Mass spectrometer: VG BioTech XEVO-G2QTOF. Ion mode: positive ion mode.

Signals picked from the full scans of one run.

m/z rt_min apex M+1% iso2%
147.064 3.94 5.0e1 - -
595.170 4.19 3.1e2 - -
287.055 4.19 2.3e3 21 4
449.106 4.20 4.0e2 - -
289.055 4.21 3.5e1 - -
171.079 4.51 4.8e1 - -
576.308 4.52 6.7e2 34 -
415.231 4.62 5.5e1 - -
266.161 4.62 5.1e1 - -
590.279 4.62 1.6e3 - -
283.170 4.62 4.2e2 - -
572.275 4.62 3.2e2 - -
169.086 4.62 3.2e2 - -
171.078 4.62 2.8e2 - -
173.099 4.62 1.2e2 - -
404.196 4.63 2.0e2 - -
265.158 4.64 3.8e2 - -
405.193 4.64 9.7e1 - -
169.085 4.86 1.4e2 - -
171.080 4.87 6.1e1 - -
592.295 4.87 1.1e3 19 6
122.028 4.87 1.2e2 - -
547.195 5.33 1.2e3 - -
431.222 5.33 1.9e2 - -
279.135 5.33 6.2e1 - -
125.060 5.37 1.1e2 - -
379.117 5.37 4.7e1 - -
169.085 5.39 1.7e3 - -
467.238 5.40 5.7e2 - -
317.175 5.40 2.0e2 - -
503.265 5.41 1.3e3 - -
485.252 5.41 7.2e2 - -
565.208 5.41 2.6e2 - -
398.129 5.41 7.7e1 - -
487.254 5.41 3.8e1 - -
567.213 5.44 3.6e1 - -
197.093 5.48 4.6e1 - -
584.218 5.49 2.4e2 - -
585.220 5.49 1.7e2 - -
486.243 5.49 1.3e2 - -
299.156 5.49 1.1e2 - -
125.061 5.49 1.1e2 - -
413.217 5.50 3.7e1 - -
584.228 5.51 2.3e2 - -
585.209 5.51 8.4e1 - -
449.231 5.53 2.3e2 - -
125.097 5.57 2.3e2 - -
123.078 5.58 2.0e2 - -
123.084 5.58 2.0e2 - -
124.081 5.76 6.3e1 - -
153.087 5.77 1.3e2 - -
265.160 5.77 1.3e2 - -
568.224 5.79 7.0e2 41 -
125.095 5.79 3.1e2 - -
531.205 5.79 2.7e2 - -
283.171 5.79 1.0e2 - -
149.093 5.79 5.5e1 - -
145.105 5.79 4.2e1 - -
382.134 5.79 3.4e1 - -
169.085 5.81 2.5e3 12 -
125.100 5.81 2.1e2 - -
549.233 5.81 6.0e1 - -
123.080 5.82 4.0e2 - -
381.135 5.86 1.8e2 - -
107.082 5.86 6.2e1 - -
151.077 5.87 7.2e1 - -
237.167 5.87 3.8e1 - -
469.257 5.89 7.1e1 - -
265.155 5.90 1.0e2 - -
171.089 5.91 3.8e1 - -
281.151 6.03 3.7e2 - -
487.256 6.03 9.9e1 - -
485.255 6.04 2.2e3 - -
169.085 6.04 1.9e3 7 -
567.236 6.18 1.4e2 - -
123.080 6.25 1.4e2 - -
423.290 6.30 3.8e2 - -
708.354 6.31 1.7e2 - -
255.211 6.31 1.4e2 - -
169.085 6.32 2.1e2 - -
423.282 6.33 3.6e2 - -
423.303 6.33 5.3e1 - -
442.297 6.33 3.4e1 - -
159.119 6.38 2.4e1 - -
451.246 6.41 5.0e2 - -
145.105 6.51 2.7e1 - -
143.065 6.52 4.9e1 - -
435.254 6.53 6.3e2 - -
453.270 6.64 9.1e1 - -
451.255 6.65 2.9e2 32 -
107.086 6.71 1.6e2 - -
423.289 6.72 2.1e3 - -
169.085 6.72 1.2e3 - -
123.080 6.72 6.9e2 - -
255.211 6.72 6.2e2 - -
405.274 6.72 5.1e2 - -
157.099 6.72 2.4e2 - -
133.100 6.72 1.8e2 - -
425.288 6.72 7.0e1 - -
125.097 6.73 2.6e2 - -
159.120 6.73 1.4e2 - -
151.077 6.87 6.3e1 - -
121.065 6.87 3.6e1 - -
265.158 6.90 5.5e3 - -
471.262 6.90 1.2e3 - -
171.077 6.90 5.4e2 - -
239.142 6.90 3.7e2 - -
389.208 6.90 2.5e2 - -
125.097 6.90 2.1e2 - -
175.110 6.90 1.2e2 - -
974.534 6.91 1.7e4 32 -
283.169 6.91 1.2e4 - -
169.085 6.91 9.8e3 11 -
433.237 6.91 7.8e3 34 -
470.262 6.91 6.2e3 9 -
451.247 6.91 4.0e3 - -
397.213 6.91 5.5e2 - -
263.141 6.91 5.2e2 - -
247.143 6.91 4.2e2 - -
173.099 6.91 2.4e2 - -
416.239 6.91 1.7e2 - -
123.080 6.91 1.7e2 - -
903.485 6.93 6.4e1 - -
155.085 7.19 5.0e1 - -
273.163 7.21 1.4e2 - -
281.154 7.22 1.6e2 - -
181.095 7.22 6.4e1 - -
433.237 7.23 2.3e3 32 -
415.223 7.23 5.3e2 44 -
288.153 7.23 4.1e1 - -
262.131 7.23 4.0e1 - -
171.078 7.25 1.8e2 - -
264.155 7.25 1.0e2 - -
261.126 7.25 9.5e1 - -
398.212 7.25 7.6e1 - -
209.101 7.25 6.2e1 - -
125.096 7.25 5.3e1 - -
172.087 7.25 4.7e1 - -
237.124 7.25 4.2e1 - -
197.097 7.25 2.0e1 - -
153.090 7.26 4.5e1 - -
293.184 7.38 1.5e2 - -
436.242 7.42 1.5e2 - -
436.270 7.42 1.4e2 - -
265.162 7.56 1.7e2 - -
497.270 7.57 4.3e2 - -
479.257 7.58 3.0e2 24 -
496.276 7.58 1.4e2 - -
435.259 7.58 6.4e1 - -
95.046 7.58 6.4e1 - -
497.263 7.59 2.9e2 - -
496.285 7.60 3.8e1 - -
478.252 7.62 5.0e1 - -
265.154 7.64 1.0e2 - -
451.244 7.78 2.2e2 - -
433.249 7.78 1.4e2 - -
942.545 7.96 7.0e2 - -
169.086 7.96 6.2e2 - -
453.258 7.96 4.4e2 - -
417.240 7.96 2.8e2 - -
449.228 8.11 4.3e2 - -
431.211 8.11 6.6e1 - -
181.099 8.11 4.3e1 - -
449.236 8.12 3.5e2 - -
171.074 8.15 9.6e1 - -
171.083 8.16 1.9e2 - -
265.159 8.17 8.5e1 - -
453.263 8.20 8.3e1 - -
353.272 8.40 1.9e2 - -
476.292 8.48 1.0e2 - -
476.272 8.48 1.7e2 - -
500.312 8.51 2.7e2 - -
185.072 8.52 3.6e2 - -
518.324 8.53 3.9e3 36 5
184.073 8.53 6.1e3 - -
500.319 8.54 1.1e2 - -
86.095 8.55 2.2e2 - -
184.076 8.68 5.3e2 - -
518.323 8.69 1.4e3 21 -
500.321 8.69 6.9e1 - -
104.106 8.70 2.5e2 - -
86.100 8.72 2.7e1 - -
185.070 8.73 5.1e1 - -
104.109 8.74 1.8e2 - -
185.079 8.75 4.9e1 - -
337.275 9.07 8.9e2 - -
479.288 9.08 1.1e2 - -
521.339 9.11 1.1e3 - -
185.080 9.12 3.7e2 - -
124.999 9.12 2.6e2 - -
184.073 9.13 7.2e3 7 -
520.340 9.13 4.9e3 32 -
86.095 9.13 2.5e2 - -
503.330 9.13 1.3e2 - -
86.097 9.13 2.6e2 - -
502.329 9.13 2.0e2 - -
502.306 9.13 6.4e1 - -
60.080 9.14 3.8e1 - -
166.064 9.14 1.0e2 - -
104.107 9.15 6.0e1 - -
